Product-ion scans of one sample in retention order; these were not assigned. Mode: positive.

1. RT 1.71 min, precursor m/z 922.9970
  [175.991,15%]
  [245.936,10%]
  [247.935,43%]
  [248.918,12%]
  [250.914,13%]
  [319.933,16%]
  [321.929,42%]
  [342.919,9%]
  [433.941,19%]
  [453.951,16%]
  [523.957,11%]
  [543.955,9%]
  [565.961,37%]
  [566.953,11%]
  [677.978,77%]
  [678.978,14%]
  [789.988,100%]
  [790.995,14%]

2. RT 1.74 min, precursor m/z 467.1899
  [152.990,12%]
  [165.147,7%]
  [197.008,8%]
  [221.107,9%]
  [244.060,7%]
  [275.084,7%]
  [288.042,10%]
  [297.044,9%]
  [345.728,8%]
  [348.112,13%]
  [349.811,9%]
  [361.990,8%]
  [375.120,8%]
  [395.925,7%]
  [438.134,7%]
  [447.067,15%]
  [450.219,17%]
  [467.194,100%]

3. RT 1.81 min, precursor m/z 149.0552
  [77.036,1%]
  [95.049,1%]
  [100.986,2%]
  [105.034,21%]
  [106.031,4%]
  [106.938,2%]
  [107.894,1%]
  [131.923,1%]
  [136.956,1%]
  [149.059,100%]

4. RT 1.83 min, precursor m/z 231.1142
  [105.034,44%]
  [106.051,9%]
  [123.107,12%]
  [135.079,10%]
  [143.069,8%]
  [151.038,12%]
  [151.067,9%]
  [158.096,100%]
  [159.098,13%]
  [160.988,15%]
  [168.077,24%]
  [169.090,11%]
  [188.067,20%]
  [189.074,9%]
  [197.011,8%]
  [214.083,28%]
  [215.017,27%]
  [225.991,8%]

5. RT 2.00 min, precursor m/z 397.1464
  [81.072,8%]
  [167.071,9%]
  [178.998,11%]
  [209.080,18%]
  [227.068,7%]
  [233.116,9%]
  [234.089,12%]
  [235.092,12%]
  [249.113,7%]
  [255.118,7%]
  [280.073,8%]
  [302.072,7%]
  [337.108,22%]
  [338.049,8%]
  [345.131,8%]
  [347.036,7%]
  [366.120,8%]
  [397.146,100%]

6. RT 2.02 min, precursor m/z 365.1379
  [135.124,2%]
  [140.833,2%]
  [150.063,2%]
  [163.026,2%]
  [164.073,2%]
  [165.088,2%]
  [167.071,11%]
  [171.078,2%]
  [237.117,2%]
  [260.140,2%]
  [268.069,3%]
  [283.090,2%]
  [301.107,1%]
  [303.072,1%]
  [347.168,4%]
  [353.162,2%]
  [363.039,2%]
  [365.135,100%]

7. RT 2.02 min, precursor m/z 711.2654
  [86.096,6%]
  [186.046,7%]
  [199.107,7%]
  [248.745,9%]
  [252.115,8%]
  [262.041,7%]
  [283.057,9%]
  [337.101,38%]
  [343.117,6%]
  [365.140,18%]
  [366.138,25%]
  [397.147,100%]
  [398.162,23%]
  [399.087,6%]
  [399.142,10%]
  [404.067,10%]
  [563.367,7%]
  [711.259,8%]

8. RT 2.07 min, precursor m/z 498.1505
  [115.038,16%]
  [133.048,15%]
  [153.054,8%]
  [154.062,9%]
  [185.080,100%]
  [186.083,13%]
  [209.075,19%]
  [227.092,9%]
  [263.094,5%]
  [267.044,5%]
  [281.101,12%]
  [299.108,6%]
  [317.122,6%]
  [369.115,7%]
  [406.118,11%]
  [417.164,6%]
  [432.129,6%]
  [498.152,39%]

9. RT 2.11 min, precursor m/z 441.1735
  [128.071,5%]
  [165.005,5%]
  [179.043,6%]
  [183.080,5%]
  [196.923,6%]
  [223.138,6%]
  [233.080,15%]
  [271.087,5%]
  [281.134,6%]
  [283.164,7%]
  [309.040,5%]
  [310.064,5%]
  [320.109,6%]
  [348.112,6%]
  [384.062,6%]
  [416.998,6%]
  [423.231,6%]
  [441.172,100%]

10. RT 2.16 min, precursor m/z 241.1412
  [95.047,6%]
  [105.035,8%]
  [106.049,3%]
  [115.004,4%]
  [121.064,4%]
  [132.100,5%]
  [133.086,4%]
  [142.061,5%]
  [157.033,3%]
  [179.057,7%]
  [180.111,4%]
  [191.025,3%]
  [191.109,4%]
  [202.097,5%]
  [222.031,7%]
  [224.002,4%]
  [230.070,4%]
  [241.138,100%]

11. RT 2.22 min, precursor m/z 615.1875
  [301.070,12%]
  [337.103,100%]
  [338.109,20%]

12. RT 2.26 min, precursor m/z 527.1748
  [190.056,2%]
  [220.042,2%]
  [281.135,2%]
  [329.082,7%]
  [337.103,3%]
  [337.127,2%]
  [338.106,5%]
  [375.423,2%]
  [379.142,2%]
  [383.135,2%]
  [394.675,2%]
  [409.063,2%]
  [425.135,4%]
  [453.102,2%]
  [465.173,9%]
  [467.148,4%]
  [525.109,2%]
  [527.174,100%]

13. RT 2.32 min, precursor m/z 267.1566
  [123.079,3%]
  [131.087,3%]
  [138.053,4%]
  [149.100,4%]
  [159.080,4%]
  [161.097,6%]
  [166.101,4%]
  [187.068,8%]
  [209.013,3%]
  [209.113,9%]
  [214.077,3%]
  [215.024,7%]
  [222.072,4%]
  [231.104,3%]
  [249.110,32%]
  [250.072,3%]
  [250.117,5%]
  [267.156,100%]

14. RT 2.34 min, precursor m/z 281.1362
  [105.029,21%]
  [109.066,7%]
  [125.055,8%]
  [125.090,9%]
  [137.013,8%]
  [149.012,7%]
  [177.099,9%]
  [178.952,7%]
  [181.088,7%]
  [203.057,7%]
  [224.942,10%]
  [231.067,8%]
  [240.104,8%]
  [260.042,8%]
  [265.141,12%]
  [270.070,9%]
  [279.077,7%]
  [281.136,100%]

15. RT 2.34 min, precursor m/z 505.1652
  [151.039,22%]
  [167.069,12%]
  [226.129,10%]
  [233.079,10%]
  [251.100,9%]
  [307.110,14%]
  [334.096,10%]
  [337.099,11%]
  [341.090,8%]
  [349.119,8%]
  [364.379,12%]
  [365.019,8%]
  [365.126,17%]
  [373.135,17%]
  [405.276,8%]
  [426.138,8%]
  [484.197,8%]
  [505.169,100%]

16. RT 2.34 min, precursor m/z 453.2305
  [84.996,7%]
  [147.003,7%]
  [147.048,7%]
  [175.068,8%]
  [224.078,8%]
  [240.126,7%]
  [243.008,7%]
  [284.138,8%]
  [322.073,7%]
  [339.047,9%]
  [348.097,11%]
  [349.071,7%]
  [362.714,13%]
  [409.183,7%]
  [435.221,14%]
  [437.238,8%]
  [451.215,27%]
  [453.230,100%]

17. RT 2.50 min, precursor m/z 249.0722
  [100.992,9%]
  [121.061,8%]
  [135.066,7%]
  [160.024,9%]
  [175.008,7%]
  [181.001,8%]
  [183.072,7%]
  [189.088,7%]
  [200.144,8%]
  [201.106,8%]
  [206.083,6%]
  [212.092,9%]
  [217.016,9%]
  [217.063,11%]
  [220.093,7%]
  [223.156,7%]
  [233.136,8%]
  [249.072,100%]

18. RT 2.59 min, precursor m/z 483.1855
  [160.075,6%]
  [175.077,7%]
  [181.055,6%]
  [192.085,8%]
  [204.076,6%]
  [205.086,43%]
  [207.101,14%]
  [225.090,6%]
  [259.077,8%]
  [265.132,7%]
  [267.162,7%]
  [275.126,8%]
  [285.106,10%]
  [303.082,8%]
  [303.117,10%]
  [307.163,6%]
  [481.179,10%]
  [481.262,100%]

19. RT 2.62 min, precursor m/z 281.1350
  [99.043,3%]
  [123.073,3%]
  [139.038,8%]
  [158.995,4%]
  [165.092,7%]
  [190.161,3%]
  [193.089,5%]
  [209.077,3%]
  [209.148,3%]
  [215.059,3%]
  [235.096,3%]
  [237.154,3%]
  [244.001,3%]
  [244.182,3%]
  [251.122,12%]
  [263.172,4%]
  [266.141,4%]
  [281.136,100%]

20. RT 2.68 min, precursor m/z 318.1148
  [105.034,24%]
  [106.035,16%]
  [149.060,100%]
  [150.065,56%]
  [151.117,8%]
  [159.081,10%]
  [171.079,13%]
  [189.012,11%]
  [207.073,14%]
  [225.076,11%]
  [249.119,19%]
  [283.127,10%]
  [287.089,8%]
  [287.126,12%]
  [299.113,10%]
  [300.145,9%]
  [305.095,27%]
  [316.181,10%]

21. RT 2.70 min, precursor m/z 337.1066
  [124.048,1%]
  [128.985,2%]
  [131.084,1%]
  [158.998,1%]
  [167.070,2%]
  [189.006,1%]
  [204.079,1%]
  [219.102,1%]
  [248.081,1%]
  [249.110,2%]
  [257.079,1%]
  [260.080,1%]
  [283.048,1%]
  [305.053,1%]
  [305.098,13%]
  [306.101,2%]
  [314.106,7%]
  [337.105,100%]

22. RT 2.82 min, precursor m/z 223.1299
  [86.051,2%]
  [105.029,3%]
  [125.104,3%]
  [142.184,2%]
  [147.040,3%]
  [149.120,2%]
  [161.123,3%]
  [162.041,3%]
  [179.106,3%]
  [180.076,2%]
  [191.027,4%]
  [204.142,2%]
  [205.120,2%]
  [207.131,2%]
  [213.111,2%]
  [215.023,2%]
  [219.037,3%]
  [223.131,100%]

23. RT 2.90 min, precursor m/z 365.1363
  [106.035,1%]
  [151.053,2%]
  [165.092,2%]
  [170.072,1%]
  [191.111,1%]
  [193.156,1%]
  [203.107,1%]
  [217.088,2%]
  [236.141,2%]
  [282.087,2%]
  [285.072,2%]
  [324.263,1%]
  [344.087,1%]
  [347.205,1%]
  [349.157,2%]
  [349.205,2%]
  [355.137,1%]
  [365.137,100%]

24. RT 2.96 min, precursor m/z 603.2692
  [209.046,3%]
  [227.059,13%]
  [245.067,28%]
  [263.080,35%]
  [264.085,5%]
  [415.163,100%]
  [416.167,20%]
  [417.164,5%]
  [433.175,4%]

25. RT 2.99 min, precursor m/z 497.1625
  [107.047,7%]
  [147.073,4%]
  [151.040,13%]
  [169.048,5%]
  [183.054,4%]
  [205.075,4%]
  [219.113,4%]
  [223.065,4%]
  [257.069,4%]
  [269.147,5%]
  [337.097,6%]
  [357.114,6%]
  [363.165,5%]
  [371.181,4%]
  [372.102,4%]
  [378.161,5%]
  [495.260,4%]
  [497.163,100%]

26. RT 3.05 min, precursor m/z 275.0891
  [87.045,8%]
  [93.068,7%]
  [107.050,100%]
  [136.047,8%]
  [149.063,11%]
  [151.036,12%]
  [169.034,8%]
  [169.052,26%]
  [187.140,7%]
  [197.015,12%]
  [199.065,11%]
  [202.085,8%]
  [215.020,9%]
  [229.074,8%]
  [235.056,12%]
  [257.130,15%]
  [273.161,10%]
  [275.089,63%]

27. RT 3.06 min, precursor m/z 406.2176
  [89.051,7%]
  [90.061,7%]
  [133.087,14%]
  [134.087,5%]
  [163.077,6%]
  [166.087,10%]
  [181.048,5%]
  [183.059,6%]
  [188.104,11%]
  [193.981,5%]
  [239.030,5%]
  [261.101,17%]
  [349.150,5%]
  [365.172,5%]
  [377.153,5%]
  [395.740,5%]
  [403.717,6%]
  [406.216,100%]

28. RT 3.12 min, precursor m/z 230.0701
  [77.038,3%]
  [105.034,55%]
  [106.036,6%]
  [145.017,2%]
  [149.060,17%]
  [150.064,14%]
  [160.991,6%]
  [163.027,8%]
  [179.002,12%]
  [181.038,5%]
  [197.013,25%]
  [207.053,5%]
  [212.099,2%]
  [215.022,27%]
  [216.023,2%]
  [225.065,7%]
  [230.070,100%]

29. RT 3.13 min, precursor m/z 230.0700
  [95.050,2%]
  [105.033,51%]
  [106.036,4%]
  [145.020,2%]
  [149.059,17%]
  [150.062,10%]
  [160.990,5%]
  [163.028,6%]
  [179.001,11%]
  [181.038,7%]
  [197.013,16%]
  [198.018,2%]
  [207.053,5%]
  [212.099,4%]
  [215.023,28%]
  [216.027,2%]
  [225.065,7%]
  [230.070,100%]

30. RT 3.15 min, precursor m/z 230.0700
  [77.040,2%]
  [105.033,50%]
  [106.037,7%]
  [149.059,13%]
  [150.062,13%]
  [160.991,5%]
  [163.028,5%]
  [179.000,7%]
  [181.037,10%]
  [197.013,20%]
  [207.054,4%]
  [211.094,2%]
  [212.097,6%]
  [215.022,24%]
  [216.022,2%]
  [225.063,6%]
  [230.070,100%]

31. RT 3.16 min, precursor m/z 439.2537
  [87.041,4%]
  [89.060,19%]
  [133.087,15%]
  [155.099,3%]
  [166.091,7%]
  [177.110,7%]
  [188.105,7%]
  [210.121,4%]
  [221.140,6%]
  [232.130,6%]
  [233.078,100%]
  [282.082,4%]
  [283.026,7%]
  [334.101,4%]

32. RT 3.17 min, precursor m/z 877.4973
  [280.070,2%]
  [310.026,3%]
  [326.712,3%]
  [329.140,4%]
  [353.201,3%]
  [433.268,2%]
  [460.167,2%]
  [489.105,3%]
  [519.155,3%]
  [536.104,2%]
  [540.157,3%]
  [611.173,2%]
  [622.678,3%]
  [625.128,3%]
  [712.759,3%]
  [809.200,3%]
  [874.552,3%]
  [877.499,100%]

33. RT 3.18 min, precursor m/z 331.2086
  [105.031,8%]
  [149.059,96%]
  [150.061,4%]
  [177.053,3%]
  [230.069,9%]
  [279.194,4%]
  [329.198,8%]
  [331.208,100%]

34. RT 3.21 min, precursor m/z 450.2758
  [80.053,21%]
  [87.043,17%]
  [89.059,100%]
  [102.068,8%]
  [107.075,9%]
  [111.080,6%]
  [133.084,60%]
  [146.040,6%]
  [155.098,19%]
  [177.111,40%]
  [178.119,6%]
  [199.126,14%]
  [221.138,20%]
  [243.149,11%]
  [259.075,7%]
  [271.072,10%]
  [348.107,6%]
  [448.219,7%]

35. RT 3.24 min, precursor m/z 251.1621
  [81.068,7%]
  [85.065,6%]
  [109.104,9%]
  [139.007,6%]
  [149.047,7%]
  [166.048,15%]
  [175.050,7%]
  [177.084,8%]
  [180.063,9%]
  [180.998,6%]
  [181.140,9%]
  [186.024,9%]
  [192.110,10%]
  [193.040,7%]
  [218.065,9%]
  [220.086,7%]
  [248.049,8%]
  [251.160,100%]

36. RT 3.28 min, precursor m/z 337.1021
  [116.070,1%]
  [136.936,1%]
  [154.066,1%]
  [167.062,1%]
  [178.999,1%]
  [191.060,1%]
  [228.007,1%]
  [241.077,1%]
  [249.094,1%]
  [250.151,1%]
  [257.130,3%]
  [285.123,3%]
  [287.135,1%]
  [303.132,2%]
  [304.138,1%]
  [306.134,1%]
  [335.183,13%]
  [337.105,100%]

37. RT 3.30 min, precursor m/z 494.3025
  [89.060,100%]
  [102.068,33%]
  [124.080,13%]
  [133.085,83%]
  [146.094,11%]
  [151.036,15%]
  [155.104,29%]
  [168.106,16%]
  [177.109,36%]
  [184.074,10%]
  [199.127,33%]
  [221.138,25%]
  [243.155,16%]
  [302.101,10%]
  [337.106,13%]
  [422.774,11%]
  [459.137,10%]
  [491.237,9%]

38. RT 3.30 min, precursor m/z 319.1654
  [105.032,23%]
  [123.077,15%]
  [131.073,14%]
  [134.058,20%]
  [148.075,100%]
  [149.059,20%]
  [149.080,21%]
  [166.087,41%]
  [183.100,21%]
  [194.081,77%]
  [209.069,15%]
  [251.056,16%]
  [257.129,17%]
  [273.173,16%]
  [299.139,16%]
  [301.157,75%]
  [314.210,15%]
  [319.167,61%]

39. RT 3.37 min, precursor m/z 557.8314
  [89.058,68%]
  [133.086,94%]
  [144.078,27%]
  [166.087,15%]
  [177.110,44%]
  [190.045,17%]
  [210.118,26%]
  [254.146,15%]
  [276.152,26%]
  [277.095,18%]
  [337.019,15%]
  [397.056,15%]
  [547.341,22%]
  [549.315,43%]
  [549.816,56%]
  [555.200,23%]
  [556.195,18%]
  [557.829,100%]

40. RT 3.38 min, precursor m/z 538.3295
  [80.055,17%]
  [87.043,10%]
  [89.059,51%]
  [102.073,11%]
  [124.079,13%]
  [133.085,100%]
  [155.100,33%]
  [168.107,13%]
  [175.098,10%]
  [177.112,80%]
  [199.127,31%]
  [221.137,34%]
  [243.151,26%]
  [333.166,10%]
  [369.656,10%]
  [433.129,11%]
  [456.136,10%]
  [536.309,10%]

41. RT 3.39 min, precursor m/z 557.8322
  [86.992,22%]
  [89.060,100%]
  [102.068,18%]
  [108.034,22%]
  [133.085,75%]
  [149.058,34%]
  [181.123,20%]
  [221.136,25%]
  [234.138,21%]
  [328.179,18%]
  [333.146,18%]
  [337.112,43%]
  [542.271,23%]
  [549.335,63%]
  [549.823,32%]
  [550.333,20%]
  [555.159,18%]
  [556.187,18%]

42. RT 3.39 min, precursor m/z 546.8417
  [89.060,6%]
  [133.086,5%]
  [233.078,14%]
  [233.116,6%]
  [337.104,100%]
  [338.110,14%]
  [339.116,4%]

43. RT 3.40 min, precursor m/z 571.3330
  [89.059,81%]
  [124.082,16%]
  [133.087,100%]
  [155.101,15%]
  [177.112,52%]
  [179.070,12%]
  [188.102,38%]
  [210.116,12%]
  [221.140,20%]
  [242.752,13%]
  [254.144,10%]
  [276.155,11%]
  [295.695,10%]
  [365.134,52%]
  [387.144,14%]
  [394.018,11%]
  [525.280,10%]
  [568.295,11%]

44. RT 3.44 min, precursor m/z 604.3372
  [89.059,7%]
  [133.088,11%]
  [188.102,7%]
  [232.133,7%]
  [287.144,7%]
  [289.104,19%]
  [337.099,7%]
  [365.130,11%]
  [366.137,6%]
  [377.212,5%]
  [393.186,5%]
  [593.849,10%]
  [594.347,5%]
  [594.850,6%]
  [601.209,7%]
  [601.854,25%]
  [602.357,22%]
  [604.337,100%]

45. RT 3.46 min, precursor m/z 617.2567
  [89.059,26%]
  [133.086,20%]
  [166.089,12%]
  [177.110,14%]
  [197.033,8%]
  [271.107,9%]
  [298.168,12%]
  [337.060,9%]
  [373.173,17%]
  [460.086,8%]
  [464.211,9%]
  [465.248,10%]
  [473.111,9%]
  [491.237,11%]
  [614.240,10%]
  [615.243,16%]
  [615.309,31%]
  [617.260,100%]

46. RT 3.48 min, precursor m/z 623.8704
  [89.058,57%]
  [133.086,30%]
  [177.112,32%]
  [307.152,34%]
  [309.169,25%]
  [373.180,100%]
  [374.175,32%]
  [425.210,24%]
  [465.221,39%]
  [589.307,25%]
  [615.360,60%]
  [616.368,30%]
  [621.199,25%]
  [621.325,22%]
  [621.356,28%]
  [622.029,66%]
  [622.316,26%]
  [623.872,84%]

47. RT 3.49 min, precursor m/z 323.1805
  [111.080,8%]
  [121.103,6%]
  [123.038,5%]
  [126.090,6%]
  [131.094,5%]
  [135.034,6%]
  [145.095,5%]
  [159.112,5%]
  [208.162,6%]
  [215.023,10%]
  [233.087,6%]
  [249.156,6%]
  [250.155,8%]
  [254.176,10%]
  [263.077,6%]
  [280.079,5%]
  [321.172,15%]
  [323.182,100%]

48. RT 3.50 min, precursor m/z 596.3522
  [164.070,4%]
  [184.071,5%]
  [211.123,7%]
  [225.137,4%]
  [271.145,4%]
  [285.159,14%]
  [286.161,4%]
  [343.165,53%]
  [344.171,100%]
  [345.175,44%]
  [346.177,5%]
  [468.249,13%]
  [469.254,12%]
  [470.263,15%]
  [471.269,4%]
  [593.330,84%]
  [594.335,28%]
  [596.351,10%]

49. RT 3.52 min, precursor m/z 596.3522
  [184.074,4%]
  [211.122,6%]
  [270.135,4%]
  [271.143,5%]
  [285.162,13%]
  [286.162,5%]
  [343.165,60%]
  [344.171,100%]
  [345.175,49%]
  [346.181,15%]
  [468.251,16%]
  [469.250,11%]
  [470.265,29%]
  [471.268,6%]
  [592.316,4%]
  [593.332,67%]
  [594.337,30%]
  [596.351,13%]

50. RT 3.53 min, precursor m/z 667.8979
  [89.060,32%]
  [221.141,29%]
  [232.128,35%]
  [246.087,21%]
  [337.100,28%]
  [338.109,24%]
  [349.196,26%]
  [351.173,27%]
  [351.213,37%]
  [352.217,23%]
  [449.218,21%]
  [460.190,23%]
  [560.238,20%]
  [659.378,28%]
  [665.396,27%]
  [665.430,20%]
  [666.070,33%]
  [667.897,100%]

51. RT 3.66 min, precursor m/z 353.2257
  [105.033,4%]
  [105.069,3%]
  [130.078,3%]
  [145.103,3%]
  [209.081,3%]
  [225.120,4%]
  [237.106,4%]
  [248.112,3%]
  [291.132,3%]
  [331.057,3%]
  [351.215,100%]
  [353.229,33%]

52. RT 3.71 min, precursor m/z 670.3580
  [217.075,4%]
  [221.132,5%]
  [259.139,4%]
  [331.154,4%]
  [348.174,5%]
  [349.177,6%]
  [350.186,5%]
  [355.286,5%]
  [362.188,5%]
  [363.184,5%]
  [422.207,100%]
  [423.211,36%]
  [424.217,9%]
  [477.099,5%]
  [587.379,5%]
  [604.935,6%]
  [650.247,5%]
  [670.360,55%]

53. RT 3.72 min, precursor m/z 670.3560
  [305.190,10%]
  [333.205,10%]
  [348.169,14%]
  [353.076,10%]
  [353.181,13%]
  [359.186,10%]
  [361.199,10%]
  [371.093,13%]
  [422.165,10%]
  [422.210,93%]
  [423.212,66%]
  [424.214,14%]
  [517.299,10%]
  [546.272,15%]
  [552.267,13%]
  [562.644,10%]
  [667.297,11%]
  [670.360,100%]

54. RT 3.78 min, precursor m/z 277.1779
  [85.064,4%]
  [119.087,6%]
  [123.116,5%]
  [135.116,5%]
  [136.932,6%]
  [145.008,6%]
  [152.041,6%]
  [177.145,5%]
  [182.032,4%]
  [201.094,6%]
  [208.098,4%]
  [219.173,7%]
  [237.137,6%]
  [259.135,6%]
  [260.133,5%]
  [267.123,5%]
  [275.237,5%]
  [277.180,100%]

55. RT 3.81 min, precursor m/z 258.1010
  [96.051,18%]
  [106.035,20%]
  [146.087,19%]
  [155.041,19%]
  [159.121,20%]
  [160.987,21%]
  [162.079,20%]
  [162.996,20%]
  [163.035,28%]
  [163.075,100%]
  [164.078,89%]
  [209.069,31%]
  [215.022,39%]
  [229.078,18%]
  [236.131,21%]
  [238.078,18%]
  [240.138,18%]
  [258.100,98%]

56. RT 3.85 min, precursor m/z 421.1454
  [82.946,2%]
  [123.043,2%]
  [143.002,1%]
  [149.095,2%]
  [158.134,1%]
  [162.979,2%]
  [173.121,2%]
  [174.997,2%]
  [192.104,2%]
  [242.107,2%]
  [265.134,2%]
  [289.095,2%]
  [299.326,2%]
  [304.153,1%]
  [352.180,1%]
  [419.208,4%]
  [419.245,13%]
  [421.147,100%]

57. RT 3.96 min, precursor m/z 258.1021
  [105.033,18%]
  [106.035,4%]
  [117.090,6%]
  [160.990,9%]
  [163.075,21%]
  [164.078,17%]
  [165.082,7%]
  [177.068,4%]
  [179.000,16%]
  [180.004,4%]
  [197.012,42%]
  [197.083,29%]
  [206.088,13%]
  [209.069,6%]
  [215.024,51%]
  [216.026,6%]
  [233.030,4%]
  [258.102,100%]

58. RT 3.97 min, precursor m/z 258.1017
  [105.033,20%]
  [117.089,4%]
  [145.070,5%]
  [160.992,8%]
  [163.075,23%]
  [164.079,12%]
  [179.002,20%]
  [191.059,5%]
  [197.012,24%]
  [197.084,23%]
  [206.086,17%]
  [207.054,3%]
  [209.072,5%]
  [215.022,41%]
  [216.026,5%]
  [233.031,4%]
  [240.132,6%]
  [258.102,100%]

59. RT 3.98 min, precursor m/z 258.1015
  [105.033,17%]
  [106.037,5%]
  [117.092,7%]
  [160.992,8%]
  [163.074,26%]
  [164.078,14%]
  [179.001,26%]
  [191.058,5%]
  [197.013,30%]
  [197.082,22%]
  [206.088,10%]
  [209.068,7%]
  [215.023,55%]
  [216.024,3%]
  [233.032,8%]
  [239.127,3%]
  [240.131,6%]
  [258.102,100%]

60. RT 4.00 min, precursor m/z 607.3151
  [124.079,12%]
  [149.060,11%]
  [164.076,9%]
  [261.106,15%]
  [262.111,20%]
  [269.109,13%]
  [287.114,16%]
  [293.171,13%]
  [337.100,10%]
  [351.182,26%]
  [365.136,50%]
  [366.142,100%]
  [367.138,42%]
  [369.192,39%]
  [387.202,81%]
  [388.207,25%]
  [589.296,12%]
  [607.317,65%]

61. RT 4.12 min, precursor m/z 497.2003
  [131.085,4%]
  [175.110,5%]
  [259.094,100%]
  [260.096,14%]
  [261.110,54%]
  [262.111,4%]
  [317.136,3%]
  [437.184,4%]
  [497.198,28%]

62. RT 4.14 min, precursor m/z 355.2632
  [79.054,6%]
  [105.034,8%]
  [117.065,10%]
  [121.099,11%]
  [159.119,10%]
  [161.129,6%]
  [167.110,6%]
  [173.025,8%]
  [175.111,7%]
  [199.146,6%]
  [211.150,13%]
  [213.161,9%]
  [245.166,7%]
  [261.181,8%]
  [319.247,5%]
  [337.251,11%]
  [353.224,10%]
  [355.266,100%]

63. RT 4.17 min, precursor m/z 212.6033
  [105.034,66%]
  [106.037,6%]
  [119.092,7%]
  [136.931,6%]
  [137.094,5%]
  [143.068,5%]
  [149.060,100%]
  [150.014,5%]
  [150.065,14%]
  [177.081,7%]
  [179.084,8%]
  [189.939,6%]
  [193.076,8%]
  [193.153,8%]
  [201.079,13%]
  [202.083,6%]
  [204.090,8%]
  [211.088,36%]

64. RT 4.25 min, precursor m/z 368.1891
  [79.056,17%]
  [116.072,9%]
  [121.100,16%]
  [132.012,37%]
  [137.039,6%]
  [146.026,7%]
  [186.178,6%]
  [215.021,12%]
  [308.166,13%]
  [322.185,16%]
  [323.188,8%]
  [333.144,6%]
  [335.232,8%]
  [337.148,6%]
  [351.216,7%]
  [353.247,10%]
  [366.142,36%]
  [368.191,100%]

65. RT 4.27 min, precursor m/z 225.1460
  [85.059,9%]
  [93.069,10%]
  [109.101,18%]
  [118.055,8%]
  [149.042,7%]
  [149.059,9%]
  [150.065,7%]
  [154.074,7%]
  [167.049,9%]
  [181.013,7%]
  [193.094,9%]
  [197.014,9%]
  [202.106,20%]
  [203.110,9%]
  [204.095,7%]
  [207.142,24%]
  [211.110,12%]
  [225.146,100%]

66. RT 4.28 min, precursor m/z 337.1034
  [154.135,1%]
  [166.136,1%]
  [217.073,1%]
  [226.155,5%]
  [261.144,1%]
  [335.179,1%]
  [335.222,2%]
  [337.104,100%]

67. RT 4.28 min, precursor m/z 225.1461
  [93.069,6%]
  [96.053,7%]
  [111.084,6%]
  [118.966,6%]
  [127.121,9%]
  [137.097,12%]
  [150.983,7%]
  [154.021,10%]
  [165.103,8%]
  [183.084,6%]
  [192.002,6%]
  [193.075,6%]
  [193.098,13%]
  [202.102,14%]
  [206.091,7%]
  [207.035,6%]
  [216.048,6%]
  [225.145,100%]

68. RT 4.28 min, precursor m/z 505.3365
  [84.081,3%]
  [119.083,3%]
  [125.053,2%]
  [227.129,3%]
  [247.087,4%]
  [293.174,4%]
  [300.047,2%]
  [301.110,3%]
  [302.149,2%]
  [306.800,2%]
  [317.200,2%]
  [348.037,2%]
  [353.659,2%]
  [357.130,2%]
  [407.289,5%]
  [503.256,3%]
  [503.298,5%]
  [505.334,100%]

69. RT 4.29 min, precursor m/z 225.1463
  [101.059,5%]
  [105.036,10%]
  [127.111,5%]
  [129.058,6%]
  [130.065,7%]
  [132.039,9%]
  [154.940,7%]
  [161.006,7%]
  [169.006,7%]
  [189.119,7%]
  [192.992,7%]
  [193.099,12%]
  [194.099,9%]
  [201.088,6%]
  [202.102,12%]
  [211.109,9%]
  [218.152,6%]
  [225.148,100%]

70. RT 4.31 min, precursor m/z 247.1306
  [79.055,5%]
  [89.024,6%]
  [93.067,7%]
  [105.031,5%]
  [108.044,9%]
  [157.107,9%]
  [173.094,5%]
  [178.999,5%]
  [189.008,5%]
  [197.010,9%]
  [200.152,6%]
  [210.026,6%]
  [211.130,9%]
  [212.142,5%]
  [213.078,8%]
  [223.085,5%]
  [231.132,5%]
  [247.131,100%]

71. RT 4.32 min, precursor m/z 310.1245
  [100.021,41%]
  [102.014,6%]
  [116.015,32%]
  [118.032,57%]
  [131.033,4%]
  [143.103,5%]
  [153.090,5%]
  [161.097,5%]
  [166.956,100%]
  [167.969,5%]
  [184.967,17%]
  [198.000,9%]
  [223.015,12%]
  [233.165,5%]
  [254.058,14%]
  [287.037,5%]
  [293.211,37%]
  [310.121,30%]

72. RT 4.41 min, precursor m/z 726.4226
  [149.059,6%]
  [155.104,6%]
  [164.067,9%]
  [165.129,5%]
  [305.114,6%]
  [337.103,6%]
  [360.239,8%]
  [418.249,6%]
  [419.256,6%]
  [434.295,7%]
  [478.270,100%]
  [479.267,28%]
  [480.279,5%]
  [525.237,6%]
  [528.130,6%]
  [602.347,6%]
  [721.889,5%]
  [726.422,72%]

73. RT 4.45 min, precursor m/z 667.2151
  [337.104,51%]
  [338.106,11%]
  [353.099,100%]
  [354.104,19%]

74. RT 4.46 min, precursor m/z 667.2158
  [337.105,64%]
  [338.108,11%]
  [353.100,100%]
  [354.102,24%]
  [355.108,7%]

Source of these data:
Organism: Homo sapiens
Instrument: maXis
Study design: Stool samples from people who do or do not consume fermented foods were analysed by untargeted LC-MS/MS to find metabolites linked to fermented food consumption. Samples come from a 4-week longitudinal cohort.
Sample: material: feces
Project: Danone fermentation study
Keywords: fecal, fermentation, fermented foods
